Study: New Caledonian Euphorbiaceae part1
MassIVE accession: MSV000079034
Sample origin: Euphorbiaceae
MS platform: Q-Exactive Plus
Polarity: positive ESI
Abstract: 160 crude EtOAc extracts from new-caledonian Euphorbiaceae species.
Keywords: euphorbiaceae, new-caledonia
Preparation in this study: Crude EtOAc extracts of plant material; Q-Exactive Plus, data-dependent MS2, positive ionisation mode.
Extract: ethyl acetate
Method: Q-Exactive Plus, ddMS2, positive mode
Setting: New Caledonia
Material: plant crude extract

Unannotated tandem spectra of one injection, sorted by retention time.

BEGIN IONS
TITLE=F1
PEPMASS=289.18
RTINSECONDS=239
289.179 100
177.091 76
149.096 50
57.034 49
270.120 47
242.125 43
159.080 40
233.154 31
271.123 31
135.080 29
205.159 28
161.096 27
271.169 26
121.065 24
END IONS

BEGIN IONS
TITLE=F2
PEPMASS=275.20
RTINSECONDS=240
133.101 100
275.200 89
105.070 73
147.117 71
119.086 66
91.055 44
107.086 37
81.070 37
145.101 36
95.086 32
93.070 29
159.116 28
67.055 26
131.086 25
END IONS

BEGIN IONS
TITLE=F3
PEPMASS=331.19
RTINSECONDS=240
241.122 100
239.106 70
331.187 31
267.101 27
213.127 26
225.091 19
257.116 16
271.094 15
229.123 15
226.098 13
242.126 13
240.110 12
223.111 12
163.075 12
END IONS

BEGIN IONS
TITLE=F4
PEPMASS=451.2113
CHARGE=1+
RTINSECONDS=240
115.039 100
451.212 17
419.186 16
121.065 12
97.065 11
183.065 10
153.055 8
391.189 8
59.050 8
185.096 7
109.101 7
405.170 7
333.112 7
390.182 6
END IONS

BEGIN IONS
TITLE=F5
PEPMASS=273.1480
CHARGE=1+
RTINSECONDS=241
227.143 100
145.101 74
131.086 56
255.138 48
119.086 31
147.080 30
117.070 25
159.117 24
143.085 23
157.101 23
105.070 22
69.070 22
217.050 21
199.112 19
END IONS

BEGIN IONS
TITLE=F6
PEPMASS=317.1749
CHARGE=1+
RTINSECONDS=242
173.096 100
271.169 58
123.081 53
147.080 47
201.091 42
169.101 36
229.122 33
97.065 32
185.096 32
187.112 29
211.112 29
95.086 28
211.148 27
149.096 27
END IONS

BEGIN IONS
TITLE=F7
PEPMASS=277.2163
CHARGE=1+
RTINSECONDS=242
93.070 100
135.117 98
107.086 94
121.101 90
81.070 72
277.215 67
95.086 64
67.055 54
79.055 53
149.132 48
109.101 35
133.101 34
69.070 33
105.070 30
END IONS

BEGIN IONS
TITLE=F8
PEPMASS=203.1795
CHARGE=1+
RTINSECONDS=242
203.179 100
147.117 99
95.086 40
105.070 37
119.086 33
133.101 32
109.101 32
107.086 22
161.132 19
81.070 18
121.101 15
93.070 11
69.070 10
148.120 10
END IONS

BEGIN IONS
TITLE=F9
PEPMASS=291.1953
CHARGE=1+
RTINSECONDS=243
135.080 100
119.086 51
81.070 46
109.065 44
147.080 41
145.101 40
131.086 34
107.086 33
79.055 31
67.055 29
105.070 28
57.034 28
117.070 27
93.070 26
END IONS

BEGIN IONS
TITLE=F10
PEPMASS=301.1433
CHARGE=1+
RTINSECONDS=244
255.138 100
268.109 51
283.133 51
301.143 36
223.112 19
240.114 18
227.143 15
237.127 13
256.141 11
201.091 9
241.086 8
241.121 8
269.112 7
284.136 7
END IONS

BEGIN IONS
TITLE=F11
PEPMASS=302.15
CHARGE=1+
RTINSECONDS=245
255.138 100
268.109 53
283.133 51
256.141 41
284.136 26
163.075 22
269.113 22
240.114 21
223.111 18
302.147 15
227.143 15
241.119 13
201.091 11
237.127 10
END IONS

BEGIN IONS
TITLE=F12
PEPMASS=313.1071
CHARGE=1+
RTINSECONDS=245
253.086 100
225.091 81
281.081 59
215.071 47
254.092 41
267.101 38
239.106 28
141.127 25
71.086 24
285.112 24
271.096 22
269.116 17
313.106 13
81.070 11
END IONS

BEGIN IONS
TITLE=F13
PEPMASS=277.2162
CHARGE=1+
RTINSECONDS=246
93.070 100
107.086 85
277.216 85
135.117 79
81.070 69
67.055 67
121.101 66
95.086 61
79.055 49
109.101 45
149.132 43
69.070 31
147.117 29
119.086 28
END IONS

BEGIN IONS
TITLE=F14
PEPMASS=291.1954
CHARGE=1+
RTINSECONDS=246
57.034 100
119.086 98
81.070 87
135.080 82
147.080 80
145.101 69
131.085 67
67.055 66
91.055 61
107.086 58
117.070 58
79.055 51
93.070 48
109.065 48
END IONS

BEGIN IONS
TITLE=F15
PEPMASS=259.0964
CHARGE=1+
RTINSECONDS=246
259.096 100
241.086 97
215.106 45
213.091 16
242.089 13
200.083 7
216.110 7
215.070 5
189.091 5
217.086 2
214.094 2
216.076 2
183.080 1
184.088 1
END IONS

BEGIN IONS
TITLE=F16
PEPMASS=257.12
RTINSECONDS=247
215.106 100
211.112 82
257.117 47
200.083 29
239.106 24
215.072 24
193.101 17
213.127 17
171.080 15
212.116 13
216.110 11
197.096 10
185.096 7
196.088 7
END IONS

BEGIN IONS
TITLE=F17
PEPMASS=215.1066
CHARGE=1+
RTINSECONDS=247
215.106 100
200.083 71
197.096 17
187.112 11
201.086 8
159.080 4
187.076 4
169.101 3
188.083 3
198.100 2
173.096 1
182.072 1
188.115 1
159.117 1
END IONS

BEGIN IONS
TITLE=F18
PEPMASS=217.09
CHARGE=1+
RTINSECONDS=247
171.080 100
199.075 47
172.084 11
175.075 9
161.096 8
200.079 6
201.086 6
147.080 5
121.065 5
189.091 5
173.096 4
143.085 3
158.072 3
145.101 2
END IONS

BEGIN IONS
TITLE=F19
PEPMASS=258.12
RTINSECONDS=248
241.086 100
215.106 79
211.112 27
200.083 18
213.091 17
212.115 11
216.110 11
215.074 11
239.106 9
258.121 7
193.101 6
213.126 6
171.080 6
189.091 6
END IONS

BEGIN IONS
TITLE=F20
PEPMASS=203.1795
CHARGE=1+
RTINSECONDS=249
203.179 100
95.086 52
147.117 44
109.101 33
107.086 30
133.101 25
105.070 21
81.070 21
119.086 20
121.101 20
161.132 18
93.070 11
175.148 9
123.117 8
END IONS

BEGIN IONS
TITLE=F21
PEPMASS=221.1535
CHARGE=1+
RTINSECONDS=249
93.070 100
107.086 92
161.132 45
81.070 44
119.086 33
203.179 32
105.070 32
79.055 29
95.086 29
221.153 23
121.101 18
185.132 17
133.101 16
91.054 15
END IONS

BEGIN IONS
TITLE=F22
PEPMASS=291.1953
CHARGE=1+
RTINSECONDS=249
119.086 100
81.070 76
147.080 73
107.086 67
93.070 65
135.080 65
79.055 61
161.096 61
145.101 60
95.086 59
131.085 57
91.055 57
67.055 55
83.086 55
END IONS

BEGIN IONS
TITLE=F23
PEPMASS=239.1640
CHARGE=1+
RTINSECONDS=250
93.070 100
95.086 63
95.049 62
81.070 60
105.070 58
107.086 54
97.065 51
69.070 36
79.055 33
119.086 32
91.055 31
55.055 25
71.050 25
67.055 20
END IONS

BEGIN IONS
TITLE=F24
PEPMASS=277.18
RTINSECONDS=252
137.060 100
81.070 22
93.070 18
95.086 14
107.086 14
67.055 14
111.044 11
135.117 11
121.101 11
79.055 10
109.101 8
147.117 8
133.101 7
109.065 7
END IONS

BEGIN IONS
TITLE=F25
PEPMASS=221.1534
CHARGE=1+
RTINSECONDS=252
93.070 100
107.086 91
221.153 90
95.049 69
81.070 63
161.132 56
119.086 44
105.070 43
95.086 39
79.055 36
91.054 27
67.055 25
121.101 24
133.101 24
END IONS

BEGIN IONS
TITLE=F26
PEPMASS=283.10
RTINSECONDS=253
255.101 100
240.078 27
283.096 26
241.085 23
269.080 18
256.105 13
169.101 9
185.096 2
171.080 2
199.111 1
224.082 1
END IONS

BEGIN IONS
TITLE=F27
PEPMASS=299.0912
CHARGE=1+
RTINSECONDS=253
271.096 100
299.091 25
243.101 20
256.073 13
272.100 12
215.106 5
228.078 3
229.085 2
244.104 2
257.077 2
270.087 2
255.100 1
225.091 1
212.082 1
END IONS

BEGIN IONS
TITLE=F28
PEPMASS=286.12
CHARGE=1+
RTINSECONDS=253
270.088 100
267.101 89
239.106 60
254.093 46
268.105 42
271.091 40
240.110 23
255.097 17
253.085 15
225.090 10
242.090 9
255.065 4
257.115 4
224.083 4
END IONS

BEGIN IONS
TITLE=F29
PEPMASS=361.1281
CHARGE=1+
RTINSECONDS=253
301.107 100
273.076 76
273.112 46
255.101 36
229.122 32
257.117 26
241.086 22
239.106 21
283.096 13
302.110 13
215.070 13
267.102 9
188.083 7
256.106 7
END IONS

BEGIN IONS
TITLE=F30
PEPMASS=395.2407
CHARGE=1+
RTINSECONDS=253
98.097 100
311.117 52
182.154 17
395.239 14
335.218 7
312.121 7
99.100 4
85.065 2
57.070 2
358.063 2
93.070 1
67.055 1
95.086 1
125.096 1
END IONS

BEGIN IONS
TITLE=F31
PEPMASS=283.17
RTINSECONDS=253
283.169 100
255.101 66
169.101 39
240.078 18
241.085 14
269.081 12
256.105 9
185.096 9
171.080 8
199.112 5
170.104 3
157.101 2
181.101 2
237.164 2
END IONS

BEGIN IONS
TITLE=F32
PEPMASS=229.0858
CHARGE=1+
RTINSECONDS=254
229.086 100
201.091 61
183.080 25
214.062 15
211.075 7
202.094 7
173.096 6
186.067 6
159.080 3
184.084 3
145.101 2
215.066 2
187.075 2
163.039 2
END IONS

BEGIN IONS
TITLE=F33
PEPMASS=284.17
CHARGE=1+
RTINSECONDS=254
169.101 100
284.172 99
270.088 55
267.101 48
239.107 29
241.085 28
170.105 28
269.081 22
256.105 21
171.080 19
254.094 19
185.096 19
255.101 15
199.112 12
END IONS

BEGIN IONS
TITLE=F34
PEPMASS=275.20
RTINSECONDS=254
275.200 100
133.101 93
119.086 80
105.070 79
147.117 77
215.107 48
91.055 46
81.070 43
145.101 41
228.146 38
107.086 38
95.086 34
93.070 34
131.086 29
END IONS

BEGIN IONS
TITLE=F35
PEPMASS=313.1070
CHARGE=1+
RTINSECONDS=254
285.112 100
313.107 93
270.088 72
298.083 33
286.115 14
271.092 9
299.087 4
239.107 4
225.091 4
267.100 2
121.101 2
253.085 2
215.070 1
283.060 1
END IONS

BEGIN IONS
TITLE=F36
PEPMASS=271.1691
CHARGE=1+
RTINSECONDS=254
173.096 100
147.080 37
159.080 34
111.081 27
187.112 24
171.080 21
197.096 20
185.096 18
253.158 18
271.169 15
211.112 15
229.122 15
95.086 12
174.099 10
END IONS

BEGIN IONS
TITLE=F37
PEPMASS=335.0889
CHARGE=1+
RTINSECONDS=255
335.090 100
81.070 8
93.070 7
123.080 6
320.066 6
107.086 4
69.070 4
147.116 4
95.085 4
85.010 3
105.070 3
133.995 3
109.101 3
67.055 3
END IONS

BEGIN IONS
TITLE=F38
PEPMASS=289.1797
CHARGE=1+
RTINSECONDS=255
147.080 100
173.096 70
289.180 47
159.081 31
165.127 29
161.096 29
163.075 23
187.112 22
83.086 22
137.060 21
185.096 18
215.107 17
121.065 17
211.112 14
END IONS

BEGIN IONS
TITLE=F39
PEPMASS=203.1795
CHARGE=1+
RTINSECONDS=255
203.179 100
147.117 97
105.070 90
133.101 70
119.086 59
95.086 57
109.101 46
161.132 39
81.070 35
107.086 26
121.101 24
175.148 20
69.070 18
123.117 12
END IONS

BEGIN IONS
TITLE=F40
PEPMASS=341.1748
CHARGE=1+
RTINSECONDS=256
253.122 100
254.125 13
225.127 10
71.050 10
271.132 10
238.099 5
235.112 3
229.123 2
207.117 2
226.132 1
272.136 1
228.114 1
END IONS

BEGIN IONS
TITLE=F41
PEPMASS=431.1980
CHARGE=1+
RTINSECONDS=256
220.087 100
431.197 88
313.145 52
237.113 20
195.092 11
221.090 10
314.148 9
136.062 4
119.061 3
238.116 2
END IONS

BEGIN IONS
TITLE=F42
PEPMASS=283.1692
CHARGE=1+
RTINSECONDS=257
283.169 100
169.101 36
255.102 15
185.096 8
171.080 7
240.078 4
199.112 4
170.105 3
241.085 2
256.105 2
195.117 2
121.065 2
173.096 2
157.101 2
END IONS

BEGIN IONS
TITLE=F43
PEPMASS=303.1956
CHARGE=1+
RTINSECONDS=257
303.195 100
149.060 15
199.112 10
121.101 6
175.112 4
189.091 2
149.096 2
119.086 2
95.086 2
286.253 2
107.086 2
187.111 2
267.175 2
145.101 1
END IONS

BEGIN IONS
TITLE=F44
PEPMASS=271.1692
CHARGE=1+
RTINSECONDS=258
159.080 100
271.169 63
173.096 22
185.096 14
253.158 8
160.084 8
211.112 8
147.080 8
135.080 7
197.096 7
117.070 6
57.034 6
67.055 5
111.081 5
END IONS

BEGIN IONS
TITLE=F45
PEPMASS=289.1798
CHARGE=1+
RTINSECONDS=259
289.180 100
159.080 25
57.034 19
271.169 16
135.080 10
119.086 10
233.154 9
67.055 8
147.080 7
79.055 6
55.055 6
81.070 6
107.049 6
161.096 6
END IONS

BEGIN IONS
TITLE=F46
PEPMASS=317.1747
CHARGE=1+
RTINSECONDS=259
83.086 100
217.086 69
55.055 65
141.054 50
299.165 39
219.101 39
107.086 34
133.101 34
95.086 30
187.111 30
271.170 30
177.127 27
201.091 25
109.101 25
END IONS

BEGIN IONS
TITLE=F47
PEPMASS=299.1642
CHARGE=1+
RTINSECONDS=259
107.086 100
299.164 29
133.101 25
271.096 18
187.111 16
159.117 12
123.080 12
135.117 12
197.096 11
281.153 10
205.122 9
239.143 9
95.086 8
145.101 8
END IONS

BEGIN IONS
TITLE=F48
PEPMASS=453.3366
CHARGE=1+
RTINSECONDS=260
201.164 100
95.086 99
121.101 95
189.164 95
107.086 93
187.148 92
119.086 88
213.163 78
175.148 74
133.101 72
109.101 68
159.117 57
203.179 57
81.070 53
END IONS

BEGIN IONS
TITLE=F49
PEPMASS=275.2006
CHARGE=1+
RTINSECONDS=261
275.200 100
133.101 85
119.086 83
105.070 74
147.117 71
81.070 50
91.055 43
145.101 40
93.070 35
159.117 34
107.086 33
95.086 32
131.086 28
161.132 27
END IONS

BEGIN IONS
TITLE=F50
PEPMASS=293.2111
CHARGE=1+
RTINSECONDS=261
95.049 100
81.070 98
151.112 73
95.086 69
107.086 66
149.096 58
67.055 56
105.070 55
93.070 53
119.086 53
275.200 46
163.112 41
55.055 40
293.211 40
END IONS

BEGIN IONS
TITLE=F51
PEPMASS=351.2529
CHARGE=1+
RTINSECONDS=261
93.070 100
81.070 99
259.205 98
133.101 95
119.086 91
107.086 83
147.117 81
121.101 77
95.086 73
135.117 73
161.132 71
67.055 70
105.070 67
79.055 60
END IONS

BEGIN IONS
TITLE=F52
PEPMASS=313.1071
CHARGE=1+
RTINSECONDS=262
285.112 100
313.107 71
270.088 53
298.083 15
286.115 14
253.086 13
271.093 11
215.070 10
267.101 9
239.106 9
225.091 7
95.086 6
81.070 4
218.868 4
END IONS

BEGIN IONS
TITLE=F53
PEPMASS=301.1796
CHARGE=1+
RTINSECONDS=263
185.096 100
301.179 38
105.070 33
227.107 33
227.142 33
240.232 32
121.065 20
145.101 16
187.111 14
283.169 14
119.086 14
95.086 13
81.070 13
123.080 13
END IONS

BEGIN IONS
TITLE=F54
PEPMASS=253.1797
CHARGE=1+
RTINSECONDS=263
121.101 100
133.101 88
217.158 82
119.086 74
175.148 73
95.086 61
159.117 57
81.070 56
69.070 55
199.148 46
147.117 45
107.086 41
109.101 39
135.117 38
END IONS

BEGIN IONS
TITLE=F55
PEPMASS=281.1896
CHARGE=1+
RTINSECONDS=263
211.111 100
281.190 61
239.143 30
197.096 27
173.096 27
225.127 22
212.115 15
95.086 14
55.055 12
81.070 12
69.070 12
238.135 12
147.080 10
67.055 9
END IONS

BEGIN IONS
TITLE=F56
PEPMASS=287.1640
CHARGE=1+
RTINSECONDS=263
241.158 100
187.111 58
171.080 25
147.080 19
242.162 13
95.086 11
175.111 9
185.096 8
173.096 7
191.070 6
188.115 6
199.112 5
159.080 5
163.075 5
END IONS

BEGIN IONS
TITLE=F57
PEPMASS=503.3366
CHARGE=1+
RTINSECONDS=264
119.086 100
95.086 77
123.080 58
137.096 57
133.101 46
107.086 38
149.096 37
145.101 36
93.070 36
159.117 35
215.143 34
147.117 30
121.101 27
417.262 26
END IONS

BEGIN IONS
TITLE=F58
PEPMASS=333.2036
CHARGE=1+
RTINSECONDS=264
333.203 100
226.216 6
95.086 6
81.070 5
241.159 4
121.101 4
315.192 4
161.097 4
275.892 3
261.076 3
119.086 3
203.103 3
85.065 3
52.064 3
END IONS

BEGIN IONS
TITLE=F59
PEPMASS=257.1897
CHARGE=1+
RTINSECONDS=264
121.101 100
257.189 78
199.148 47
173.132 39
145.101 31
157.101 28
159.116 25
135.080 24
239.179 21
183.117 20
119.086 18
107.086 18
187.111 18
171.116 17
END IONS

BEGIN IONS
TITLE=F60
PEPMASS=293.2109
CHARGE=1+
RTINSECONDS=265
95.049 100
149.096 84
107.086 58
137.096 57
107.049 53
55.055 47
81.070 46
67.055 41
79.055 40
93.070 37
119.086 35
163.112 35
97.101 33
105.070 30
END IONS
